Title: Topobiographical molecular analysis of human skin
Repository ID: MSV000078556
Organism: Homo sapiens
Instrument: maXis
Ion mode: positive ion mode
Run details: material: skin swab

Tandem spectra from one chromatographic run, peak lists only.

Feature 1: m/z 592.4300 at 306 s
97.1058|93
107.0846|97
125.0968|100
153.0926|136
171.1045|139
175.1114|115
227.1298|529
229.1357|85
245.1372|185
314.2014|93
369.2257|356
370.2290|139
387.2383|731
388.2421|214
397.2219|161
399.2378|139
405.2516|90
415.2341|300
416.2347|163
537.3390|185
539.3235|448
540.3356|168
555.3488|173
557.3331|999
558.3379|266
559.3367|134
575.3411|244
576.3347|100

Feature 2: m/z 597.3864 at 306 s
97.1002|175
105.0345|325
125.0946|237
157.0870|156
191.1099|162
198.0877|169
221.1236|162
227.1254|250
229.1058|175
230.0970|150
231.0540|150
253.2020|150
301.2076|169
303.1846|156
311.2377|187
314.1416|162
350.2020|162
365.1383|193
381.6847|169
415.2647|156
417.9958|162
469.2467|212
505.5531|156
519.3202|187
539.3221|200
565.3563|156
588.2892|156
595.3478|999

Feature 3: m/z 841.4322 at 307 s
131.0867|929
135.0746|813
143.0848|952
147.0786|604
155.0863|999
161.0942|558
165.1008|581
193.1031|999
196.0837|859
197.0202|720
199.1132|674
199.1328|720
206.1115|906
207.1146|627
211.0704|766
217.1035|558
219.0972|558
255.1419|581
279.1722|929
319.1654|836
340.1958|906
370.2777|581
389.1866|581
459.8622|581
570.1169|581
641.3155|627
661.2910|627
839.4779|836

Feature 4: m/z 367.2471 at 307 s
108.0553|35
124.0449|22
125.0945|48
127.0769|24
129.0952|28
131.0816|22
155.1097|25
163.0710|22
171.1041|41
172.1042|23
173.0994|29
189.0924|25
209.1108|28
214.0938|30
237.2357|23
243.0979|50
249.1342|25
254.1552|24
257.0732|23
269.0748|25
269.2868|23
275.2113|25
279.2266|23
327.1065|23
348.2205|30
349.1634|24
365.1364|999
365.3514|24

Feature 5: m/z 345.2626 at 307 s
101.0588|65
105.0343|644
106.0353|76
106.0742|65
111.0482|65
125.0945|123
129.0557|68
163.0748|999
163.1472|109
164.0786|180
165.1085|63
173.1177|60
181.1614|68
182.1663|79
189.1143|63
201.0931|60
227.1989|60
239.9289|71
240.2247|60
250.1866|60
254.2598|63
297.2183|71
301.1559|68
307.0847|65
310.2157|76
324.1395|68
327.2036|104
343.1733|63

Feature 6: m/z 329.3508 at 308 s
99.0463|70
105.0335|256
112.9814|63
113.0955|58
129.0726|58
149.0358|65
149.0589|827
153.1302|58
169.0532|63
197.1123|63
217.1036|70
233.0506|63
240.0983|60
242.1081|73
243.1114|63
244.0889|58
245.1586|58
253.1089|58
257.1944|68
261.0476|65
261.1118|92
263.0785|58
268.2635|999
269.2668|256
277.1011|82
279.2299|60
295.2268|174
327.7037|70

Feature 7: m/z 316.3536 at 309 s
97.1029|45
105.0321|330
106.0366|71
106.0854|44
108.9976|40
127.0769|44
137.1352|40
140.9744|44
145.0974|69
149.0589|999
149.1036|42
150.0625|142
161.0462|44
191.1071|42
195.0354|42
209.1510|40
214.9178|40
237.1285|40
254.1234|54
255.0180|44
264.2617|44
265.2143|58
269.2717|49
279.2304|60
282.2825|69
283.1572|51
300.2966|87
314.3315|85

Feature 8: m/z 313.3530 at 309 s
105.0324|228
106.0332|64
111.0811|64
113.0944|75
120.0845|64
130.0729|64
149.0610|999
155.0849|67
161.1346|67
165.1365|62
171.1041|72
185.1192|81
186.1024|70
195.1007|113
205.1364|64
214.1403|70
229.1660|67
231.1990|62
236.0856|70
259.2141|64
268.2637|427
269.2717|105
278.2242|75
279.2307|64
294.2818|91
295.2271|121
311.2162|64
311.2481|107

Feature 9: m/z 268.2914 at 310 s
109.1035|247
110.9697|259
125.0966|282
125.1277|270
128.0581|376
133.0602|247
135.0815|376
138.0413|282
153.0883|282
156.0424|329
159.0792|282
160.0435|270
169.0518|999
170.0472|294
178.0601|717
179.0534|282
181.0730|259
203.1819|259
214.1431|305
215.1830|259
227.0858|305
236.0890|834
237.0855|282
238.0862|270
245.0930|952
247.1047|294
249.1529|282
254.0981|259

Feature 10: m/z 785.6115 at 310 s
99.0897|22
99.9784|21
129.0522|20
139.1086|20
158.0927|20
204.0699|31
211.2066|53
268.2632|999
269.2687|187
371.0469|21
371.3268|697
372.2734|21
372.3300|205
374.3342|24
407.1167|22
415.2056|40
437.1897|58
438.1933|33
490.7102|20
567.1723|20
783.3787|35

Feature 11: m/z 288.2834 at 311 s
88.0759|22
91.0562|21
106.0865|999
107.0880|41
123.1166|33
224.8793|20
227.2006|459
228.2071|144
243.1392|27
268.3024|21
270.2445|75
270.2815|47
271.2444|28
271.2831|23

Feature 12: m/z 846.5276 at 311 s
101.0548|70
103.0552|68
107.0840|144
119.0853|324
129.0552|166
130.0616|70
135.0814|383
147.0630|68
165.0905|76
181.1052|90
205.9916|79
223.0554|82
243.0369|73
267.0861|68
281.1402|200
303.1139|70
333.1753|68
351.2155|79
415.2112|999
416.2149|453
417.2181|118
432.2401|518
433.2395|146
437.1936|991
438.1941|146
644.2288|87
842.3497|177
844.3457|138

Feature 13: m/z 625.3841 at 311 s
117.0728|118
125.0944|185
154.0863|118
189.1115|258
211.0967|293
212.0825|149
227.0370|118
228.1279|160
229.0928|118
249.0997|129
263.0784|154
287.1086|124
337.1034|999
338.1073|355
339.2523|118
341.2253|118
398.2163|196
415.2344|324
433.2866|124
448.6627|124
466.2409|134
547.3719|129
587.3318|191
588.3398|124
589.3311|165
591.3431|170
623.2692|185
623.3557|165

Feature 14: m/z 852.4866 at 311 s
119.0844|39
121.0976|36
125.0966|39
138.0577|38
155.0849|39
179.0854|36
226.1631|36
271.1159|46
303.1232|51
354.1967|39
400.2104|39
415.2140|53
435.2769|39
436.2863|45
437.0733|51
437.1916|999
438.2011|288
439.1935|74
465.5543|41
473.0917|39
479.2480|39
511.3342|127
513.3702|41
632.3646|48
642.3680|55
660.3300|41
808.0095|51
849.4707|51

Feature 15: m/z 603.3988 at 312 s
97.1009|117
125.0966|140
143.1087|61
169.1230|54
213.1087|66
227.1269|484
228.1303|91
261.1132|190
262.1154|74
365.1366|459
365.1955|58
366.1403|92
379.2190|58
397.2212|368
398.2265|233
415.2328|999
416.2383|258
417.2351|71
429.2438|97
549.3007|101
550.3149|53
567.3199|355
568.3181|235
583.3506|74
585.3292|484
586.3317|173
600.3270|53
601.3667|69

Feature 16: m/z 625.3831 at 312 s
121.1020|220
131.0930|238
146.0905|220
171.1080|229
216.0180|220
221.1265|293
225.0194|220
228.1288|284
239.0969|211
243.0307|220
265.1236|211
265.1463|211
270.2436|266
283.1560|229
310.1757|211
312.1888|211
323.1987|220
335.2272|284
337.1044|999
337.2308|385
338.1096|486
388.2693|321
420.1773|229
456.1986|229
565.3180|238
575.3506|275
587.3226|257
623.3380|302

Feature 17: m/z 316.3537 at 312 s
96.0868|44
105.0337|141
106.0853|112
107.0840|42
117.0709|40
137.0900|37
149.0594|999
150.0644|116
171.0989|50
177.0888|46
182.1582|40
189.1170|42
191.1841|39
219.2090|40
229.1600|39
239.0766|53
239.1165|53
241.1685|42
257.1114|40
263.0849|39
267.0468|39
269.2665|44
279.2317|44
283.1896|40
287.8502|40
291.0501|42
298.3123|39
314.3918|42

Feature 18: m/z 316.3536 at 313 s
97.0970|34
98.9769|28
105.0328|193
106.0870|93
135.0827|37
137.0573|32
137.0946|40
139.1109|59
149.0600|999
149.0976|36
150.0653|155
163.1445|36
173.1359|40
199.1383|30
205.0993|31
217.1592|31
227.8225|31
231.1294|31
235.0602|30
245.2362|34
249.0995|31
258.1580|30
279.2320|62
297.1555|34
299.2129|31
300.1594|31
301.1487|34
314.3176|54

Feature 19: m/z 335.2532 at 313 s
105.0335|452
131.0861|523
134.0850|595
145.0614|523
149.0606|999
159.1117|595
161.0916|500
181.1613|523
185.1542|476
194.0260|476
205.1187|642
206.1256|476
219.1176|571
243.0988|690
245.1615|476
252.1431|642
259.0052|476
264.1855|642
275.1962|476
277.1770|571
281.2366|666
315.3053|476
317.2712|642
325.1530|547
325.1960|523
326.1756|547
333.1658|785
333.2022|642

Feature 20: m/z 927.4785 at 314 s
129.0725|324
143.0871|610
147.1208|350
157.1008|519
159.1118|467
167.0849|532
181.0975|493
193.1020|727
199.1158|571
205.0974|363
221.1283|493
247.1503|856
257.1546|402
291.1517|376
306.1958|441
365.2095|895
387.1685|493
455.2646|402
507.2344|350
521.3017|428
562.2587|363
567.2565|584
627.2809|545
786.3552|415
923.0087|999
924.0250|558
924.4267|830
925.3804|363

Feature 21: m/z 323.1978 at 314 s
105.0684|66
107.0496|70
130.0411|51
133.0639|72
143.0593|68
151.0764|123
165.0751|49
166.0780|44
169.0683|44
169.0996|46
176.0845|148
179.0880|72
183.1550|46
185.0980|44
193.0883|44
215.0985|47
253.1260|46
255.0941|46
259.1699|152
260.1747|80
263.1106|57
277.0811|65
285.1780|49
287.1691|61
291.2637|46
309.0841|46
321.1105|999
321.2036|292

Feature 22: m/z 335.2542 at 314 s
105.0331|697
107.0840|333
111.0454|303
125.0907|303
137.0969|378
149.0594|999
149.1024|348
150.0614|530
155.1022|288
177.0955|333
185.0974|333
197.0145|288
197.0536|288
204.0557|409
215.1335|439
221.1560|303
223.1295|333
227.0549|288
275.1979|288
280.2382|348
288.2078|409
291.1890|318
292.1465|424
294.0629|303
298.1924|363
302.1744|288
330.7156|288
333.2052|470

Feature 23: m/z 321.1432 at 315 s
106.0393|617
109.1014|823
121.0647|617
123.1165|734
128.0604|764
133.0625|999
133.1011|646
145.0614|734
156.0843|676
160.0863|793
165.0394|764
167.0633|793
179.1413|705
183.1362|793
189.1114|617
202.1686|617
228.1167|823
229.1147|676
230.1270|676
233.1590|646
239.1841|823
261.1149|617
262.1053|705
262.1375|617
279.1492|676
281.1200|882
287.1620|676
319.1873|852

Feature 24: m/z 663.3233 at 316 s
133.0992|71
143.1091|74
175.1062|74
177.1484|71
227.0571|98
227.1299|80
279.1600|77
321.1101|999
321.2021|160
322.1104|181
323.1264|127
353.0801|107
363.1769|113
365.1372|320
366.0964|74
366.1394|119
368.1725|74
377.2819|74
443.0330|74
453.2646|80
455.3071|74
478.3299|92
495.2305|77
545.7357|77
607.3518|95
643.4228|89
659.4054|92
661.4290|98

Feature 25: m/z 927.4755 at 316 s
95.0489|382
117.0697|764
129.0658|544
143.0828|382
149.1000|382
165.0701|382
166.0765|397
167.0821|485
245.9449|411
247.1508|837
253.1639|411
305.1926|500
313.1802|397
322.9127|397
365.2011|397
447.2134|411
447.7618|397
507.2417|411
508.2789|382
567.2545|896
568.2497|455
627.2764|617
747.3249|588
923.0098|485
923.4149|470
924.0181|999
924.4236|411
925.3656|500

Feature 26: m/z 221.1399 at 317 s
96.9345|71
105.0332|999
106.0357|226
111.0098|67
121.0516|74
123.0434|117
125.0321|85
163.0747|473
164.0778|141
175.0035|71
179.0069|78
180.0044|67
197.0132|74
211.0673|78
219.1147|71

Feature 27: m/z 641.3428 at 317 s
91.0524|547
98.9789|490
116.0577|471
117.0695|735
128.0633|678
129.0687|547
130.0680|490
130.0805|716
133.0991|697
143.0864|772
145.1021|999
200.1507|678
229.0425|528
260.1760|697
329.1693|584
337.1066|547
339.1789|490
365.1343|811
401.1970|716
409.2697|528
437.1895|490
443.2505|528
469.2463|547
607.4270|547
625.3159|697
628.3510|490
639.3309|584
641.3485|565

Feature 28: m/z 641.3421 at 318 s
91.0562|864
95.0838|594
105.0685|702
107.0881|621
117.0717|594
120.0822|621
123.0768|810
128.0401|594
131.0836|648
143.0858|621
147.1184|621
151.1145|648
181.0596|648
193.1436|594
199.1474|918
209.1520|621
277.1738|729
282.2797|999
305.1817|675
319.1865|675
340.2636|675
361.2206|621
437.0815|621
469.7418|648
475.7332|621
509.3417|648
607.4320|702
639.3174|864

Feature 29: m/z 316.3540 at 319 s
86.9005|37
97.1048|45
105.0329|135
106.0373|117
106.0860|151
107.0613|42
107.0942|40
120.0539|43
149.0592|999
150.0655|265
178.0651|37
201.1279|37
209.1336|37
232.8827|50
255.2319|64
255.7231|40
284.1917|37
296.2946|56

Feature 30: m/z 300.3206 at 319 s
106.0843|38
111.0810|38
123.1187|46
125.1277|36
127.0700|43
127.1014|46
137.0945|36
137.1266|38
145.1236|43
153.0932|38
155.1046|45
163.0734|55
171.0415|43
202.0724|48
214.1052|41
221.1145|41
238.1919|38
239.2406|40
245.2268|38
252.2691|167
253.2666|58
257.2475|46
264.2685|113
265.2708|40
272.1489|41
279.1798|46
282.2787|999
283.2827|257

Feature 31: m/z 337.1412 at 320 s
95.0528|75
105.0344|72
109.1035|87
118.0755|75
145.0111|75
147.1087|94
150.1019|78
151.1096|72
165.1339|69
171.1378|75
173.0574|66
193.1684|78
194.1008|66
203.1422|66
223.0553|72
238.0661|66
244.2098|72
251.1261|75
253.0753|69
259.1253|81
268.1297|72
270.0506|84
280.0443|91
300.2614|81
319.1957|72
320.2245|69
332.0692|75
335.2199|999

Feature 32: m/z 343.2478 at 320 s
93.0706|51
105.0335|349
123.0812|53
127.1082|58
136.1209|53
155.0403|58
155.1058|93
162.0342|55
163.0752|999
164.0787|84
165.0751|55
171.0754|53
171.1003|131
172.1041|53
181.1265|55
189.1132|111
191.1015|135
211.1078|55
247.1366|53
289.1802|162
307.1920|138
308.1996|53
325.1960|178
325.2406|55
326.2002|67
327.2105|75
333.0735|62
343.2446|60

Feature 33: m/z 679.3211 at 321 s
105.0324|44
125.0944|46
227.0550|69
229.9884|50
259.1679|44
290.1519|44
315.1195|85
333.1607|46
337.1046|771
338.1072|159
365.0549|44
365.1349|999
365.1884|73
365.2263|89
366.1397|246
367.1476|44
369.2247|44
400.2383|50
403.1631|46
434.2597|48
463.1765|44
484.5026|51
504.7486|48
519.3155|62
519.5854|44
521.7559|81
602.1711|66
624.4103|46

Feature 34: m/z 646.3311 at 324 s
105.0337|114
149.0598|582
150.0625|75
315.1224|253
316.1254|52
332.1512|56
337.1058|999

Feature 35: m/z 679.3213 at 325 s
93.0707|27
162.9873|26
165.0880|44
178.9977|24
189.1717|24
277.2169|28
285.1648|24
325.2086|26
335.7679|26
337.1064|601
338.1062|125
350.6845|34
365.0871|42
365.1357|999
365.2234|41
366.1370|184
367.1342|64
393.9944|31
395.2345|27
433.2329|26
446.1354|28
464.1613|27
469.3273|33
475.1048|36
489.3637|27
499.1896|27
645.4052|54
677.3404|39

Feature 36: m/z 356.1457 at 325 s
105.0334|201
105.0671|26
135.0838|26
148.8768|29
148.9181|26
149.0596|999
155.0082|27
159.1219|27
163.0751|32
184.1331|26
201.1495|36
209.0475|27
215.0187|37
249.0426|27
269.1465|32
270.1325|30
271.0613|31
292.1909|26
293.2113|26
295.2234|29
301.2056|30
323.2183|42
325.0601|27
325.2250|26
329.1737|29
339.2516|40
354.0796|40
354.1968|27

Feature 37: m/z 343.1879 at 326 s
97.0853|53
105.0324|725
106.0394|51
113.0596|49
128.0829|53
149.0783|51
158.0004|49
163.0753|999
164.0796|137
165.0906|58
170.0992|58
192.0428|46
209.1496|49
214.0211|51
223.1624|51
231.0419|46
231.1840|51
236.2110|46
238.0541|65
239.1136|46
243.1827|46
249.2190|51
254.2165|63
265.0072|63
269.1270|77
281.0869|53
325.1318|49
335.6805|56

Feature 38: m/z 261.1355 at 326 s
91.0543|404
107.0882|442
109.1015|365
125.0989|404
126.1016|365
133.1039|500
135.0769|365
139.8365|384
143.1099|423
152.1526|365
153.0860|557
155.1023|365
163.1041|423
172.0573|384
175.1484|384
183.0987|519
199.0683|557
205.1564|365
209.1511|423
215.0141|365
221.0941|519
227.2019|442
239.9259|404
252.1497|423
258.2810|711
259.2836|999

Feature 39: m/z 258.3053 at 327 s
96.0908|215
97.1001|289
98.0673|182
99.0812|297
105.0019|198
105.0346|413
117.0904|190
119.0867|190
124.0471|198
125.0960|999
153.0245|355
163.0763|413
164.0800|182
169.9825|206
171.1000|776
187.1645|182
189.1153|380
192.1889|198
193.1520|190
206.0544|215
223.1060|223
239.0705|190
239.1320|322
240.1600|206
240.2689|825
242.1947|215
243.2448|239
252.1560|198

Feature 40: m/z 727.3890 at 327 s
93.0711|493
95.0890|614
108.0925|313
129.0719|385
143.0858|301
145.1022|758
171.1154|493
177.0983|313
183.1171|638
215.0345|397
225.1642|650
261.0348|301
269.1010|301
285.1843|638
328.6870|301
339.2488|313
345.1923|325
346.2103|373
411.2374|999
412.2417|854
417.2565|325
434.2049|301
487.2241|409
573.7687|325
647.3154|325
667.3099|349
724.3609|421
725.4674|578

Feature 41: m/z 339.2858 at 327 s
105.0315|27
195.1383|30
337.1043|999
337.2377|23

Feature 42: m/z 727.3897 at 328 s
105.0752|847
111.0476|423
119.0909|406
129.0728|406
137.0947|457
141.0728|711
143.0867|610
183.1183|406
201.1128|406
225.1642|999
226.1665|627
227.1329|423
227.2018|406
241.1530|423
285.1791|627
288.0493|559
335.1961|423
339.2596|406
347.2157|406
375.1793|423
381.2535|406
417.1791|423
434.0780|457
518.0297|440
572.3384|406
588.5398|440
615.8107|440
707.4259|423

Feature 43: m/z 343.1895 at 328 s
93.0668|39
98.9849|39
105.0335|348
106.0378|39
107.0840|37
123.1210|39
125.0922|53
127.9907|39
141.1255|77
149.0564|37
155.1097|49
163.0757|999
164.0092|39
164.0797|128
166.0063|37
171.0989|51
209.1136|44
228.9403|40
234.1437|44
255.2371|51
264.1114|40
271.0776|46
272.2934|40
291.2774|40
303.1153|42
305.1818|42
310.7187|39
325.2416|55

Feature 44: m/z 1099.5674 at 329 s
91.0554|405
117.0710|767
131.0855|608
145.1014|579
191.0824|651
193.0992|535
211.1137|478
241.1575|521
257.1370|637
259.1436|608
417.2442|912
477.2669|420
559.2538|434
619.2831|695
620.3104|420
677.4164|463
679.3154|535
739.3207|535
740.3444|709
799.3500|666
800.3806|594
859.3798|999
919.3922|463
920.4031|651
921.4041|521
979.4197|449
1096.5153|825
1097.4999|492

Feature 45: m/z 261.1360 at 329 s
155.1469|423
207.1747|461
209.1559|769
227.1240|384
231.0963|384
239.1289|500
243.2126|326
251.1246|403
259.0966|269
259.2792|999
259.3115|480

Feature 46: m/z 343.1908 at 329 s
105.0328|442
106.0369|81
113.0955|50
117.0000|35
121.0648|37
127.0791|45
127.9952|35
149.0606|39
163.0744|999
164.0798|129
164.8659|39
165.0829|40
179.1467|47
181.1240|42
183.1363|45
210.1154|44
237.1497|35
241.2365|34
256.1400|35
257.0732|34
267.1866|49
271.2289|97
275.2047|34
289.1639|34
307.2441|34
310.1233|39
323.2069|39
329.1810|39

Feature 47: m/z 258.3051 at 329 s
105.0349|271
141.0972|194
145.0950|184
163.0734|999
173.1282|223
174.0030|194
174.0975|194
179.1094|213
199.1693|252
208.1373|204
217.0684|194
232.1311|330
240.1846|184
240.2288|514
243.2137|184

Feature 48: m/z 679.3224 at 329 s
141.0948|43
163.1040|45
175.1089|40
183.1336|71
205.1222|41
213.0410|45
213.1116|41
215.1482|48
228.1319|40
255.1260|45
263.1301|43
263.2408|43
303.2365|40
321.1754|45
323.1273|41
337.1061|627
338.1060|207
353.1910|43
365.1361|999
366.1387|342
367.1395|114
440.2172|41
490.1205|41
523.7789|41
585.7169|45
677.3247|74
677.3745|57
677.4306|100

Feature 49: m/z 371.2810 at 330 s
91.0582|292
97.1031|292
105.0319|536
125.0950|670
126.1013|292
127.1130|439
132.9595|292
139.0079|366
143.1094|561
153.0967|280
162.0951|305
171.1016|548
172.1076|268
173.1098|268
189.1112|828
212.9696|268
215.0171|439
227.1291|999
233.1167|280
235.1794|268
268.2668|329
275.1158|317
291.1948|414
293.1570|353
335.2131|317
340.2163|292
345.2146|317
349.7062|317

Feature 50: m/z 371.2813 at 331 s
94.0727|176
101.0048|182
109.0994|229
121.0364|162
125.0955|702
126.0994|290
127.1132|338
129.0523|270
141.0925|169
143.1067|182
153.0949|472
170.0732|176
171.1006|999
189.1118|776
190.1119|169
205.1735|229
211.1454|155
227.0581|169
227.1275|911
268.2617|202
291.2171|182
295.1278|182
327.1892|229
330.0545|169
352.2039|162
353.1798|176
356.1977|169
369.2621|479

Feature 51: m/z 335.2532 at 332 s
105.0312|820
106.0334|170
107.0388|179
109.0662|245
136.0932|217
137.0970|189
149.0596|999
150.0632|679
151.0625|245
151.0877|207
167.0403|189
173.0445|198
177.1088|179
197.1207|189
205.0966|198
209.2632|179
219.0737|179
229.1179|226
245.1243|245
255.1133|207
264.2407|198
266.1541|198
267.0534|198
281.2426|179
283.2075|179
312.1889|207
317.1830|207
333.2038|443
